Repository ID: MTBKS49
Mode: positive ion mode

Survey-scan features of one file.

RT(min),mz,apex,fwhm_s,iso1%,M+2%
0.11,182.967,1.1e2,7,-,-
0.30,186.977,1.8e2,4,-,-
0.56,186.971,2.6e2,18,-,-
0.56,182.964,1.1e2,10,-,-
0.71,200.970,2.3e2,5,-,-
0.72,398.899,2.9e2,4,-,-
0.72,414.874,2.6e2,4,-,-
0.72,151.034,2.4e2,5,-,-
0.72,426.894,1.6e2,4,-,-
0.72,528.857,1.5e2,4,51,75
0.72,642.837,1.3e2,3,-,-
0.72,688.799,1.3e2,3,-,-
0.72,430.853,1.3e2,4,-,-
0.72,243.012,1.1e2,3,-,-
0.72,415.871,1.1e2,4,-,-
0.72,576.826,1.1e2,4,-,-
0.72,401.894,1.0e2,3,-,-
0.73,198.931,1.3e3,3,-,-
0.73,109.999,1.1e3,4,-,-
0.73,458.847,1.0e3,4,25,28
0.73,125.982,7.6e2,6,-,-
0.73,223.985,7.0e2,5,-,-
0.73,442.870,6.7e2,4,36,41
0.73,328.892,6.1e2,5,20,24
0.73,572.829,5.9e2,4,41,41
0.73,344.869,5.7e2,4,-,-
0.73,112.005,5.1e2,5,-,-
0.73,588.807,4.9e2,4,30,38
0.73,200.935,4.0e2,4,-,-
0.73,199.938,3.8e2,5,-,-
0.73,312.916,2.9e2,5,35,37
0.73,225.985,2.9e2,5,17,-
0.73,224.988,2.5e2,5,-,-
0.73,239.963,2.4e2,5,23,-
0.73,128.019,2.4e2,6,-,-
0.73,110.261,2.2e2,3,-,-
0.73,400.898,2.1e2,5,-,-
0.73,702.783,2.1e2,3,48,60
0.73,110.315,2.0e2,3,-,-
0.73,558.850,2.0e2,3,-,-
0.73,399.903,1.4e2,3,-,-
0.73,658.812,1.3e2,3,-,-
0.73,129.032,1.3e2,5,-,-
0.73,544.839,1.2e2,3,-,-
0.73,201.969,1.1e2,4,-,-
0.73,202.968,1.1e2,4,-,-
0.74,214.910,1.2e3,5,-,-
0.74,182.958,7.7e2,5,-,-
0.74,474.826,5.0e2,4,14,-
0.74,111.009,4.9e2,5,-,-
0.74,184.959,3.2e2,4,22,-
0.74,556.854,3.1e2,4,-,-
0.74,183.961,2.9e2,5,-,-
0.74,416.874,2.1e2,4,-,-
0.74,604.788,1.6e2,4,-,-
0.74,557.850,1.6e2,4,-,-
0.74,114.988,1.4e2,5,-,-
0.74,432.850,1.3e2,5,-,-
0.75,146.164,2.4e2,3,-,-
0.77,320.861,1.5e3,2,-,-
0.77,322.860,6.2e2,2,-,-
0.77,550.757,4.9e2,2,-,-
0.77,338.839,3.8e2,3,-,-
0.77,450.817,3.0e2,2,-,-
0.77,236.903,2.8e2,3,-,-
0.78,336.837,1.3e3,4,-,-
0.78,404.823,2.2e2,3,-,-
0.78,662.672,1.5e2,3,-,-
0.79,212.839,5.0e2,3,-,-
0.79,380.760,4.3e2,2,-,-
0.79,716.610,3.3e2,2,-,-
0.79,594.681,3.0e2,2,-,-
0.79,490.783,1.9e2,2,-,-
0.79,762.613,1.7e2,2,-,-
0.79,1000.517,1.3e2,2,-,-
0.79,504.761,4.5e2,3,-,-
0.79,488.784,3.4e2,3,-,-
0.79,632.649,3.2e2,3,-,-
0.79,420.800,3.1e2,3,-,-
0.79,464.724,2.8e2,2,-,-
0.79,588.724,2.7e2,3,-,-
0.79,672.686,2.6e2,3,-,-
0.79,548.689,2.5e2,2,-,-
0.79,800.574,2.2e2,2,-,-
0.79,572.746,2.1e2,3,-,-
0.79,656.711,2.1e2,3,-,-
0.79,740.666,1.6e2,2,-,-
0.79,616.669,1.6e2,2,-,-
0.79,970.513,1.6e2,2,-,-
0.79,924.561,1.6e2,2,-,-
0.79,862.593,1.6e2,3,-,-
0.79,506.762,1.4e2,3,-,-
0.79,1030.515,1.3e2,2,-,-
0.79,908.586,1.3e2,3,-,-
0.79,1214.419,1.3e2,4,-,-
0.79,1290.387,1.3e2,3,-,-
0.79,1220.403,1.2e2,3,-,-
0.79,1076.507,1.2e2,3,-,-
0.80,290.838,3.6e3,2,-,-
0.80,542.723,2.7e3,2,-,-
